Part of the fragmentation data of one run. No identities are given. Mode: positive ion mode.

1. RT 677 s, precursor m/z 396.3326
1. 95.085|13
2. 119.089|15
3. 145.105|17
4. 149.130|18
5. 153.055|16
6. 161.130|26
7. 163.148|16
8. 173.136|14
9. 191.181|15
10. 323.172|14
11. 343.328|14
12. 393.315|66
13. 394.323|100
14. 396.335|94

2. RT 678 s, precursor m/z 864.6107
1. 238.252|17
2. 256.265|16
3. 413.267|15
4. 474.354|60
5. 475.359|20
6. 477.319|100
7. 478.320|25
8. 479.325|8
9. 538.520|50
10. 539.523|18
11. 556.529|47
12. 557.531|17
13. 732.564|53
14. 733.560|19

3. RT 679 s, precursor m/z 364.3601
1. 97.106|10
2. 107.089|14
3. 121.099|11
4. 123.117|19
5. 143.083|19
6. 163.148|19
7. 198.236|13
8. 282.283|10
9. 317.323|14
10. 323.725|15
11. 344.341|9
12. 362.226|9
13. 362.344|88
14. 364.358|100

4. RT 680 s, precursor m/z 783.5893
1. 301.144|13
2. 381.321|5
3. 391.299|40
4. 392.302|9
5. 393.309|58
6. 394.314|19
7. 395.333|29
8. 401.290|6
9. 403.300|11
10. 405.312|6
11. 413.266|100
12. 414.269|32
13. 415.270|6
14. 415.298|6

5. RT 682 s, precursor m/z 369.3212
1. 73.105|4
2. 99.041|5
3. 101.041|4
4. 101.058|6
5. 109.101|8
6. 123.116|4
7. 127.040|7
8. 128.042|4
9. 129.052|9
10. 137.137|4
11. 151.148|4
12. 319.338|3
13. 367.303|45
14. 369.318|100

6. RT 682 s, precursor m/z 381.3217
1. 95.085|6
2. 107.085|4
3. 109.102|8
4. 110.103|4
5. 121.101|6
6. 149.133|8
7. 163.150|4
8. 177.166|6
9. 219.213|4
10. 233.227|5
11. 275.273|4
12. 331.341|7
13. 379.302|45
14. 381.318|100

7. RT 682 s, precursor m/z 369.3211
1. 95.085|6
2. 99.043|9
3. 109.102|5
4. 111.123|5
5. 127.039|21
6. 145.050|14
7. 151.149|6
8. 161.100|6
9. 193.194|7
10. 231.179|5
11. 241.182|7
12. 317.319|6
13. 367.300|63
14. 369.319|100

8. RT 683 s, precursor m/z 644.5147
1. 100.038|15
2. 118.049|10
3. 130.047|8
4. 265.221|6
5. 299.276|6
6. 310.242|11
7. 328.251|6
8. 410.286|6
9. 608.489|7
10. 609.497|8
11. 626.499|13
12. 628.497|7
13. 630.607|6
14. 644.508|100

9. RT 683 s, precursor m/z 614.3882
1. 105.032|13
2. 149.022|22
3. 249.042|12
4. 316.123|13
5. 319.011|16
6. 321.008|14
7. 326.980|14
8. 344.992|25
9. 372.196|12
10. 372.681|12
11. 569.237|20
12. 572.237|16
13. 600.485|12
14. 614.383|100

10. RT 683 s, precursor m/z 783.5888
1. 189.017|4
2. 301.142|10
3. 391.288|48
4. 392.292|21
5. 393.313|58
6. 394.318|11
7. 395.332|29
8. 396.337|8
9. 403.305|5
10. 405.316|5
11. 413.266|100
12. 414.269|27
13. 415.274|7
14. 417.323|5

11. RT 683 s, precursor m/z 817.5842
1. 405.325|7
2. 413.265|100
3. 414.272|31
4. 415.306|9
5. 425.283|15
6. 426.285|10
7. 427.303|25
8. 429.240|100
9. 429.316|26
10. 430.243|29
11. 431.246|11
12. 431.292|8
13. 431.327|9
14. 817.580|12

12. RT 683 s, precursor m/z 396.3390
1. 105.070|18
2. 123.115|11
3. 134.103|12
4. 149.023|92
5. 150.027|100
6. 151.029|69
7. 152.033|17
8. 168.039|19
9. 169.037|9
10. 170.043|11
11. 343.338|9
12. 393.317|48
13. 394.322|78
14. 396.335|50

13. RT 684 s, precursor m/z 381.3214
1. 95.085|8
2. 107.086|5
3. 109.103|6
4. 121.102|5
5. 123.118|5
6. 135.118|5
7. 137.133|7
8. 149.134|7
9. 151.147|5
10. 161.098|5
11. 163.152|5
12. 275.269|4
13. 379.305|27
14. 381.318|100

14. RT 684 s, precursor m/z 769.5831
1. 149.024|5
2. 301.143|13
3. 379.301|51
4. 380.305|14
5. 381.317|66
6. 382.317|11
7. 383.332|18
8. 384.329|4
9. 391.285|8
10. 403.304|8
11. 413.266|100
12. 414.268|34
13. 415.276|8
14. 508.511|5

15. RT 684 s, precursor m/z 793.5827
1. 149.024|40
2. 167.034|10
3. 199.166|9
4. 301.142|8
5. 391.287|40
6. 401.289|12
7. 403.302|46
8. 404.302|19
9. 405.316|45
10. 406.321|20
11. 407.333|22
12. 413.267|100
13. 414.269|24
14. 415.270|8

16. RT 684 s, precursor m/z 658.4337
1. 185.133|7
2. 228.136|7
3. 246.147|22
4. 247.129|9
5. 274.143|19
6. 292.156|16
7. 293.159|7
8. 310.169|11
9. 374.156|7
10. 486.283|14
11. 538.383|8
12. 546.301|7
13. 656.475|7
14. 658.427|100

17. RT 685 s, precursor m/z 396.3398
1. 95.083|15
2. 105.068|12
3. 109.101|22
4. 121.103|14
5. 133.105|14
6. 137.132|16
7. 149.023|50
8. 150.026|26
9. 151.028|48
10. 151.150|12
11. 152.030|18
12. 169.040|13
13. 393.318|28
14. 394.320|100

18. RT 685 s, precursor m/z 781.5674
1. 189.016|3
2. 279.157|4
3. 301.142|12
4. 302.144|1
5. 389.285|1
6. 391.283|82
7. 392.286|16
8. 393.314|5
9. 394.317|2
10. 395.334|2
11. 403.303|1
12. 413.267|100
13. 414.270|24
14. 415.273|4

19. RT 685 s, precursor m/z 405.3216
1. 123.119|8
2. 137.039|4
3. 147.114|5
4. 149.042|8
5. 149.130|5
6. 175.058|9
7. 181.072|5
8. 189.165|5
9. 353.314|4
10. 355.335|5
11. 356.339|5
12. 403.301|58
13. 403.416|5
14. 405.318|100

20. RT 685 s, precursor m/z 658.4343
1. 219.140|12
2. 228.138|6
3. 246.148|9
4. 247.143|5
5. 274.144|14
6. 292.155|18
7. 293.162|6
8. 374.161|7
9. 426.261|10
10. 486.283|13
11. 546.303|7
12. 598.402|19
13. 599.409|5
14. 658.426|100

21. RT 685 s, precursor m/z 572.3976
1. 146.120|7
2. 187.148|6
3. 202.122|16
4. 220.131|7
5. 238.124|7
6. 248.127|10
7. 266.138|10
8. 288.120|8
9. 391.288|7
10. 400.245|11
11. 460.268|8
12. 461.267|7
13. 569.416|6
14. 572.393|100

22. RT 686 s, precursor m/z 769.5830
1. 301.138|19
2. 377.292|11
3. 379.299|56
4. 380.307|15
5. 381.317|58
6. 383.335|12
7. 391.280|31
8. 392.285|11
9. 393.316|13
10. 403.304|27
11. 405.315|16
12. 413.266|100
13. 414.267|38
14. 417.322|14

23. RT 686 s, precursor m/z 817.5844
1. 301.141|14
2. 391.283|12
3. 413.266|100
4. 414.267|20
5. 415.270|11
6. 415.301|10
7. 425.284|18
8. 426.280|8
9. 427.299|16
10. 429.315|28
11. 430.323|15
12. 431.347|14
13. 449.283|9
14. 451.343|8

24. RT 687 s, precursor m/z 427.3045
1. 109.102|9
2. 147.117|13
3. 155.082|8
4. 159.084|7
5. 175.114|8
6. 189.089|10
7. 201.087|8
8. 230.134|8
9. 389.291|15
10. 407.368|9
11. 411.366|16
12. 425.289|50
13. 425.364|10
14. 427.303|100

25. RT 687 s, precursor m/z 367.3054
1. 95.083|17
2. 99.043|47
3. 109.102|12
4. 111.116|14
5. 113.133|11
6. 127.039|88
7. 135.111|13
8. 145.050|41
9. 149.130|11
10. 257.171|25
11. 319.326|16
12. 364.356|18
13. 365.355|23
14. 367.302|100

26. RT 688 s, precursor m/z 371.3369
1. 99.045|7
2. 109.100|7
3. 123.115|6
4. 127.039|34
5. 127.063|8
6. 128.060|5
7. 145.049|20
8. 161.109|5
9. 231.176|6
10. 317.319|5
11. 333.345|4
12. 369.318|87
13. 369.419|4
14. 371.332|100

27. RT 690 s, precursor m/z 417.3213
1. 109.101|10
2. 135.123|6
3. 148.039|6
4. 149.132|6
5. 175.148|8
6. 191.094|6
7. 203.086|7
8. 205.102|6
9. 231.121|6
10. 379.301|7
11. 399.318|7
12. 415.304|57
13. 415.428|6
14. 417.318|100

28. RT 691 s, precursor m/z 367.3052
1. 109.099|22
2. 121.098|13
3. 123.117|16
4. 125.137|16
5. 149.158|17
6. 159.112|23
7. 165.163|15
8. 173.132|13
9. 251.227|17
10. 283.695|17
11. 347.339|20
12. 353.323|16
13. 365.214|17
14. 367.304|100

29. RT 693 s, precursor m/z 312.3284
1. 116.110|13
2. 139.157|8
3. 163.144|7
4. 272.158|7
5. 310.147|7
6. 312.327|100

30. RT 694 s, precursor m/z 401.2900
1. 95.087|41
2. 107.085|45
3. 133.103|53
4. 151.053|42
5. 151.151|38
6. 159.118|38
7. 161.044|50
8. 163.058|37
9. 189.074|46
10. 353.313|55
11. 385.296|38
12. 398.359|43
13. 399.347|49
14. 401.293|100

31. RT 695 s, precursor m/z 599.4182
1. 146.119|42
2. 245.142|37
3. 263.194|28
4. 284.208|34
5. 505.305|23
6. 554.338|23
7. 581.410|31
8. 596.516|48
9. 597.310|39
10. 597.377|24
11. 597.405|78
12. 597.441|28
13. 597.535|27
14. 599.417|100

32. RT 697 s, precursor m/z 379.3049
1. 52.070|12
2. 95.087|18
3. 121.102|21
4. 123.115|35
5. 135.116|14
6. 149.129|20
7. 163.147|19
8. 177.163|13
9. 331.336|32
10. 376.366|20
11. 377.183|31
12. 377.278|13
13. 377.351|29
14. 379.303|100

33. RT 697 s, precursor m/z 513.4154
1. 118.118|11
2. 119.086|8
3. 146.116|17
4. 209.151|8
5. 415.309|13
6. 417.318|19
7. 418.320|12
8. 510.400|10
9. 510.504|11
10. 511.303|8
11. 511.366|20
12. 511.456|8
13. 511.488|12
14. 513.412|100

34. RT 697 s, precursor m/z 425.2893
1. 67.061|24
2. 157.097|27
3. 179.074|23
4. 183.122|26
5. 185.136|22
6. 225.170|22
7. 255.128|23
8. 381.318|33
9. 407.335|25
10. 408.336|23
11. 422.345|24
12. 423.271|37
13. 423.350|57
14. 425.287|100

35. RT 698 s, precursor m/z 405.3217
1. 109.101|4
2. 135.117|5
3. 147.114|6
4. 149.042|3
5. 149.133|3
6. 163.059|5
7. 175.056|3
8. 175.148|3
9. 177.166|4
10. 233.224|3
11. 245.225|3
12. 355.335|4
13. 403.303|36
14. 405.318|100

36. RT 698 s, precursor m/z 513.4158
1. 108.079|4
2. 122.095|5
3. 146.120|4
4. 176.111|5
5. 189.076|5
6. 416.298|4
7. 439.356|5
8. 441.539|4
9. 473.271|4
10. 474.303|7
11. 510.390|4
12. 510.490|5
13. 511.361|38
14. 513.413|100

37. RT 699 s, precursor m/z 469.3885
1. 158.103|6
2. 369.312|10
3. 371.338|14
4. 427.301|48
5. 428.304|11
6. 429.315|19
7. 430.321|10
8. 431.327|10
9. 447.329|7
10. 451.358|8
11. 466.436|11
12. 467.337|17
13. 467.428|11
14. 469.387|100

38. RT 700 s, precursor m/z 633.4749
1. 125.076|9
2. 147.114|12
3. 156.083|10
4. 231.092|8
5. 269.148|10
6. 381.277|10
7. 507.350|11
8. 577.462|22
9. 614.493|8
10. 630.386|15
11. 631.440|17
12. 631.476|10
13. 631.593|12
14. 633.469|100

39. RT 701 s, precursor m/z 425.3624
1. 55.969|6
2. 169.104|5
3. 189.075|8
4. 209.120|5
5. 215.089|8
6. 311.175|5
7. 383.330|6
8. 389.237|5
9. 407.343|8
10. 410.338|6
11. 422.349|16
12. 423.205|6
13. 423.365|12
14. 425.361|100

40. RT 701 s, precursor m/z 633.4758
1. 146.115|12
2. 177.086|7
3. 220.107|6
4. 269.156|8
5. 577.459|6
6. 578.562|5
7. 591.473|5
8. 616.462|5
9. 630.415|9
10. 630.598|6
11. 631.387|7
12. 631.428|9
13. 631.486|7
14. 633.472|100

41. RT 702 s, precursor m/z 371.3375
1. 95.087|3
2. 109.101|3
3. 133.071|2
4. 141.161|3
5. 147.118|3
6. 202.235|2
7. 217.164|3
8. 275.241|2
9. 319.336|3
10. 351.363|3
11. 351.697|2
12. 369.319|23
13. 369.364|3
14. 371.335|100

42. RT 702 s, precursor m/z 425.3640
1. 133.101|3
2. 161.043|4
3. 175.055|4
4. 179.088|3
5. 191.180|3
6. 269.137|3
7. 275.168|3
8. 371.715|3
9. 381.309|4
10. 405.324|4
11. 409.311|3
12. 422.353|5
13. 423.354|7
14. 425.361|100

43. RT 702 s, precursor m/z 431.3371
1. 133.102|7
2. 135.120|8
3. 145.104|10
4. 175.147|8
5. 205.116|6
6. 271.244|7
7. 379.333|6
8. 391.301|6
9. 392.303|8
10. 393.318|21
11. 428.306|12
12. 428.362|7
13. 429.318|71
14. 431.335|100

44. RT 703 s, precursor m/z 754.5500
1. 125.134|9
2. 370.321|9
3. 371.336|18
4. 372.342|6
5. 381.315|9
6. 382.203|5
7. 382.322|5
8. 383.334|5
9. 385.352|9
10. 420.344|6
11. 578.511|23
12. 579.513|15
13. 580.520|5
14. 754.544|100

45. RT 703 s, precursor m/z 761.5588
1. 198.039|13
2. 264.232|10
3. 265.221|8
4. 283.121|9
5. 300.288|9
6. 371.332|14
7. 381.318|16
8. 385.350|10
9. 391.297|16
10. 393.322|11
11. 395.333|15
12. 647.451|9
13. 759.571|37
14. 761.553|100

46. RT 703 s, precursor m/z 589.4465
1. 128.108|9
2. 146.117|8
3. 213.092|6
4. 275.109|8
5. 310.169|7
6. 341.219|8
7. 399.273|7
8. 419.298|9
9. 479.270|7
10. 586.353|9
11. 586.430|8
12. 586.528|9
13. 587.408|23
14. 589.443|100

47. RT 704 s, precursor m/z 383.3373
1. 95.085|3
2. 108.089|5
3. 109.101|6
4. 123.119|6
5. 126.040|6
6. 135.115|4
7. 137.129|3
8. 147.082|3
9. 177.167|3
10. 235.244|5
11. 247.242|3
12. 333.352|3
13. 381.321|54
14. 383.334|100

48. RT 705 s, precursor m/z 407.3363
1. 109.101|7
2. 135.116|5
3. 137.131|5
4. 149.026|6
5. 149.132|8
6. 151.149|5
7. 161.132|6
8. 163.059|12
9. 163.147|7
10. 175.145|5
11. 177.167|6
12. 203.177|6
13. 405.318|74
14. 407.334|100

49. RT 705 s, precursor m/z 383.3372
1. 95.085|3
2. 97.100|4
3. 109.101|3
4. 151.151|3
5. 189.134|4
6. 199.144|2
7. 203.143|2
8. 247.239|2
9. 261.258|2
10. 331.337|4
11. 332.336|2
12. 367.346|3
13. 381.320|45
14. 383.334|100

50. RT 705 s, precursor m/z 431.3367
1. 107.086|6
2. 109.102|8
3. 147.117|7
4. 159.116|7
5. 175.059|8
6. 229.100|6
7. 230.203|7
8. 255.208|6
9. 315.208|6
10. 393.317|21
11. 413.319|7
12. 429.317|100
13. 429.434|6
14. 431.334|98

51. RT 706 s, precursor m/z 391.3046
1. 95.084|21
2. 109.099|30
3. 121.098|18
4. 133.102|19
5. 135.117|30
6. 149.022|46
7. 161.086|22
8. 163.147|28
9. 175.146|19
10. 189.165|17
11. 207.213|21
12. 388.359|28
13. 389.358|18
14. 391.301|100

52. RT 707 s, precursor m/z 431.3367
1. 149.130|6
2. 163.143|9
3. 173.131|9
4. 175.065|5
5. 189.076|7
6. 189.163|8
7. 229.197|6
8. 259.150|6
9. 379.340|6
10. 393.319|6
11. 411.298|8
12. 428.301|7
13. 429.319|45
14. 431.335|100

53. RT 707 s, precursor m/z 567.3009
1. 146.116|18
2. 147.119|7
3. 241.194|6
4. 269.143|7
5. 311.296|7
6. 406.219|6
7. 441.319|7
8. 465.227|9
9. 535.267|23
10. 564.308|9
11. 564.416|9
12. 564.547|10
13. 565.544|10
14. 567.295|100

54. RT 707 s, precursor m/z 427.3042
1. 133.101|11
2. 149.133|9
3. 165.162|10
4. 171.118|10
5. 189.074|17
6. 255.211|10
7. 283.241|9
8. 335.249|10
9. 381.314|9
10. 387.300|9
11. 407.330|9
12. 425.287|20
13. 425.354|45
14. 427.300|100

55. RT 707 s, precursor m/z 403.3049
1. 123.117|13
2. 133.101|23
3. 147.115|14
4. 149.038|30
5. 161.039|15
6. 162.061|16
7. 163.057|16
8. 175.055|21
9. 189.073|21
10. 191.093|17
11. 400.356|35
12. 400.394|21
13. 401.355|17
14. 403.303|100

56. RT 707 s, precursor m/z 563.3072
1. 123.124|24
2. 146.118|100
3. 157.127|24
4. 263.155|24
5. 465.230|24
6. 503.252|28
7. 526.404|25
8. 535.275|53
9. 560.438|40
10. 560.476|35
11. 560.519|51
12. 561.396|88
13. 561.512|44
14. 563.301|82

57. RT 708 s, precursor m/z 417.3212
1. 107.085|9
2. 109.101|10
3. 121.101|8
4. 135.117|10
5. 161.133|9
6. 163.059|12
7. 163.150|10
8. 165.074|8
9. 175.057|15
10. 177.072|9
11. 189.075|8
12. 203.089|9
13. 415.301|24
14. 417.317|100

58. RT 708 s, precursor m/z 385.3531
1. 109.101|3
2. 123.118|4
3. 125.132|2
4. 145.101|2
5. 185.104|2
6. 189.129|4
7. 203.146|3
8. 330.187|2
9. 367.355|2
10. 368.344|2
11. 382.330|3
12. 382.361|4
13. 383.334|90
14. 385.350|100

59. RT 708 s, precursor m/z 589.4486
1. 146.118|7
2. 167.068|4
3. 177.088|5
4. 193.047|4
5. 193.120|6
6. 199.095|4
7. 213.075|7
8. 463.303|4
9. 587.376|5
10. 587.384|7
11. 587.423|11
12. 587.463|8
13. 587.531|7
14. 589.445|100

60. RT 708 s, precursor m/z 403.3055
1. 95.086|10
2. 135.114|25
3. 137.040|12
4. 149.041|13
5. 149.132|24
6. 161.045|11
7. 163.153|12
8. 165.070|11
9. 177.074|19
10. 189.071|16
11. 355.328|12
12. 400.359|10
13. 401.346|17
14. 403.301|100

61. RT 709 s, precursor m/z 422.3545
1. 95.085|22
2. 123.114|16
3. 135.122|15
4. 136.121|9
5. 151.054|11
6. 151.151|16
7. 175.145|12
8. 235.212|10
9. 247.239|10
10. 313.284|14
11. 369.337|11
12. 419.334|82
13. 420.337|100
14. 422.350|62

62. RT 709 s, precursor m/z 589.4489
1. 127.035|5
2. 146.117|7
3. 156.074|4
4. 167.066|3
5. 177.093|3
6. 177.163|4
7. 185.077|3
8. 213.077|9
9. 243.117|3
10. 399.274|4
11. 441.313|4
12. 464.302|4
13. 587.380|10
14. 589.444|100

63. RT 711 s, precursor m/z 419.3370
1. 95.084|4
2. 119.086|4
3. 133.101|4
4. 135.116|6
5. 147.119|4
6. 149.025|6
7. 149.044|5
8. 175.058|5
9. 191.176|5
10. 299.273|4
11. 399.325|5
12. 416.306|5
13. 417.317|60
14. 419.333|100

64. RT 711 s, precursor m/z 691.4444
1. 105.065|6
2. 205.087|15
3. 223.099|6
4. 233.081|7
5. 251.090|47
6. 252.093|6
7. 325.167|7
8. 519.289|6
9. 579.312|6
10. 631.417|6
11. 632.411|10
12. 688.476|15
13. 689.485|13
14. 691.439|100

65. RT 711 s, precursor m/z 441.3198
1. 160.112|8
2. 187.059|7
3. 189.077|7
4. 367.240|9
5. 397.350|10
6. 407.327|7
7. 417.710|6
8. 421.354|10
9. 423.370|7
10. 426.342|11
11. 438.405|10
12. 439.255|8
13. 439.304|41
14. 441.315|100

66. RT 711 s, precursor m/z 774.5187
1. 277.107|15
2. 334.165|28
3. 371.336|32
4. 383.338|18
5. 395.338|32
6. 397.345|22
7. 405.317|30
8. 406.323|15
9. 407.332|29
10. 408.331|21
11. 602.364|16
12. 714.492|23
13. 772.499|28
14. 774.512|100

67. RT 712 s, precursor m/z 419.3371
1. 109.101|7
2. 119.085|10
3. 121.101|7
4. 123.117|10
5. 135.117|8
6. 145.102|7
7. 149.133|7
8. 163.057|10
9. 175.058|7
10. 175.147|6
11. 189.073|7
12. 217.195|7
13. 417.315|62
14. 419.333|100

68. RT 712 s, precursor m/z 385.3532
1. 95.085|3
2. 97.103|4
3. 110.104|3
4. 111.116|3
5. 137.135|3
6. 175.122|5
7. 189.130|3
8. 217.164|2
9. 309.128|2
10. 333.350|2
11. 382.319|2
12. 383.334|56
13. 383.426|2
14. 385.350|100

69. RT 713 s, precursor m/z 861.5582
1. 163.110|24
2. 267.125|15
3. 415.174|100
4. 416.180|21
5. 471.237|70
6. 472.238|32
7. 527.299|82
8. 528.304|39
9. 637.298|29
10. 693.362|40
11. 694.366|28
12. 731.414|23
13. 749.424|43
14. 750.426|32

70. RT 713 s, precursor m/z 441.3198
1. 119.085|22
2. 123.118|21
3. 149.133|19
4. 161.039|14
5. 175.058|29
6. 176.063|16
7. 178.078|14
8. 204.088|14
9. 272.153|16
10. 395.328|36
11. 421.350|16
12. 423.355|24
13. 426.311|15
14. 439.302|100

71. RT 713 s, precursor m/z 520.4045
1. 149.093|6
2. 163.109|8
3. 191.104|13
4. 192.109|7
5. 250.144|19
6. 419.330|18
7. 421.352|9
8. 477.308|6
9. 517.370|12
10. 517.441|18
11. 518.383|8
12. 518.417|8
13. 518.468|33
14. 520.400|100

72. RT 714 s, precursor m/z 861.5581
1. 163.113|18
2. 415.173|87
3. 416.178|27
4. 471.236|100
5. 472.237|20
6. 527.300|91
7. 528.305|25
8. 563.227|23
9. 637.303|36
10. 693.362|59
11. 694.367|27
12. 731.416|32
13. 749.424|53
14. 750.430|23

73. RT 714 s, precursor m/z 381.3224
1. 95.086|7
2. 109.101|11
3. 137.131|6
4. 151.150|6
5. 177.163|7
6. 207.211|7
7. 247.239|6
8. 252.085|5
9. 331.332|5
10. 333.352|6
11. 363.363|7
12. 379.298|10
13. 379.328|9
14. 381.318|100

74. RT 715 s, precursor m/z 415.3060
1. 121.102|38
2. 159.112|20
3. 161.040|21
4. 163.059|33
5. 181.065|18
6. 191.089|23
7. 201.160|28
8. 245.226|22
9. 256.222|19
10. 412.362|31
11. 412.435|18
12. 413.331|29
13. 413.371|35
14. 415.303|100

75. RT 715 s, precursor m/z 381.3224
1. 95.086|20
2. 121.096|11
3. 123.119|16
4. 135.118|13
5. 151.148|12
6. 165.164|12
7. 188.106|9
8. 199.175|9
9. 203.146|11
10. 327.263|10
11. 378.369|12
12. 379.327|14
13. 379.384|12
14. 381.319|100

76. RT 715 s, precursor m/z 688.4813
1. 177.091|14
2. 187.077|16
3. 205.087|22
4. 223.097|13
5. 233.081|23
6. 251.092|100
7. 269.104|45
8. 308.145|13
9. 459.271|12
10. 519.294|16
11. 571.404|13
12. 631.419|37
13. 686.458|31
14. 688.478|52

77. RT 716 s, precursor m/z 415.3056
1. 109.098|26
2. 151.060|25
3. 162.045|26
4. 171.117|26
5. 175.057|37
6. 175.147|29
7. 177.168|44
8. 189.077|47
9. 203.088|35
10. 368.339|24
11. 413.268|34
12. 413.280|41
13. 413.364|24
14. 415.302|100

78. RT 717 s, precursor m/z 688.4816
1. 187.075|18
2. 189.089|16
3. 205.087|22
4. 223.098|14
5. 233.082|43
6. 251.093|100
7. 269.102|61
8. 325.162|21
9. 519.291|26
10. 571.391|15
11. 631.416|38
12. 632.421|14
13. 686.459|18
14. 688.475|89

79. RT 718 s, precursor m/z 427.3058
1. 123.115|17
2. 133.099|18
3. 149.132|16
4. 161.039|16
5. 163.061|21
6. 163.144|19
7. 175.059|15
8. 175.147|15
9. 191.086|16
10. 301.201|15
11. 424.368|25
12. 425.288|19
13. 425.369|19
14. 427.302|100

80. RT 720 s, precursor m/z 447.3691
1. 109.104|10
2. 135.119|9
3. 145.106|8
4. 161.135|8
5. 192.098|9
6. 217.194|10
7. 289.283|9
8. 405.316|24
9. 406.322|13
10. 407.330|22
11. 408.337|12
12. 444.339|24
13. 445.349|100
14. 447.363|53

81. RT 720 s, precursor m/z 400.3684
1. 109.099|6
2. 121.052|7
3. 123.116|6
4. 147.081|9
5. 152.151|7
6. 161.037|8
7. 175.055|12
8. 175.121|8
9. 245.195|9
10. 371.224|7
11. 383.355|8
12. 397.352|71
13. 398.355|100
14. 400.363|64

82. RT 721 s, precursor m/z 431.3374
1. 107.085|4
2. 121.099|4
3. 123.115|4
4. 147.113|4
5. 149.045|4
6. 163.146|6
7. 175.058|4
8. 189.073|4
9. 211.149|4
10. 229.196|4
11. 429.317|36
12. 429.373|5
13. 429.421|4
14. 431.334|100

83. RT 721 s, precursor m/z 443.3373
1. 135.117|5
2. 159.117|5
3. 165.075|4
4. 175.057|9
5. 203.091|5
6. 245.132|4
7. 395.362|4
8. 397.349|6
9. 400.357|5
10. 427.306|4
11. 427.341|4
12. 440.316|5
13. 441.315|48
14. 443.332|100

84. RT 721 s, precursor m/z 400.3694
1. 111.118|7
2. 121.098|10
3. 123.116|8
4. 137.132|13
5. 199.144|7
6. 231.209|9
7. 380.329|9
8. 382.358|9
9. 384.335|7
10. 385.302|8
11. 397.349|81
12. 398.283|9
13. 398.353|100
14. 400.364|45

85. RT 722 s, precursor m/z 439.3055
1. 105.068|32
2. 137.130|33
3. 165.159|63
4. 185.131|33
5. 189.072|37
6. 253.106|32
7. 271.147|35
8. 309.264|32
9. 339.213|38
10. 395.339|82
11. 436.364|100
12. 437.236|62
13. 437.323|45
14. 437.359|58

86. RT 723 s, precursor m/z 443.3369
1. 107.086|9
2. 109.099|8
3. 135.117|9
4. 159.120|7
5. 173.132|8
6. 175.057|9
7. 177.072|8
8. 189.162|6
9. 229.102|6
10. 311.289|6
11. 440.433|8
12. 441.316|72
13. 441.414|8
14. 443.334|100

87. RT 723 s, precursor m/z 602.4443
1. 161.060|23
2. 179.070|32
3. 189.053|32
4. 207.065|56
5. 225.076|100
6. 299.152|14
7. 321.133|11
8. 411.275|17
9. 433.257|40
10. 493.282|13
11. 545.381|31
12. 546.385|13
13. 600.426|14
14. 602.439|64

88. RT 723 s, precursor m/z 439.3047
1. 157.103|23
2. 189.076|20
3. 367.238|20
4. 395.328|35
5. 397.345|39
6. 419.388|20
7. 421.357|24
8. 422.358|29
9. 423.319|19
10. 436.198|20
11. 437.233|42
12. 437.285|19
13. 437.370|37
14. 439.302|100

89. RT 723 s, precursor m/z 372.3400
1. 111.114|6
2. 123.117|10
3. 181.204|9
4. 251.214|8
5. 252.038|9
6. 369.321|10
7. 369.430|6
8. 370.315|14
9. 372.339|100

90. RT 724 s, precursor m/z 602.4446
1. 161.060|35
2. 179.070|29
3. 189.056|19
4. 207.067|59
5. 225.077|99
6. 299.150|15
7. 321.134|20
8. 411.274|24
9. 433.257|44
10. 490.315|26
11. 493.276|16
12. 545.382|36
13. 600.424|38
14. 602.440|100

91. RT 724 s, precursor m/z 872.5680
1. 344.187|12
2. 372.178|12
3. 420.343|9
4. 421.353|9
5. 431.339|9
6. 533.253|40
7. 534.257|18
8. 535.257|9
9. 592.267|32
10. 593.277|68
11. 594.280|24
12. 595.283|11
13. 812.521|13
14. 872.559|100

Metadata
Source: Cyanobacteria
Acquired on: maXis
Preparation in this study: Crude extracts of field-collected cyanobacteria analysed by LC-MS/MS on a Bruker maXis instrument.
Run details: method: maXis LC-MS/MS; material: field-collected marine cyanobacteria crude extract
Study: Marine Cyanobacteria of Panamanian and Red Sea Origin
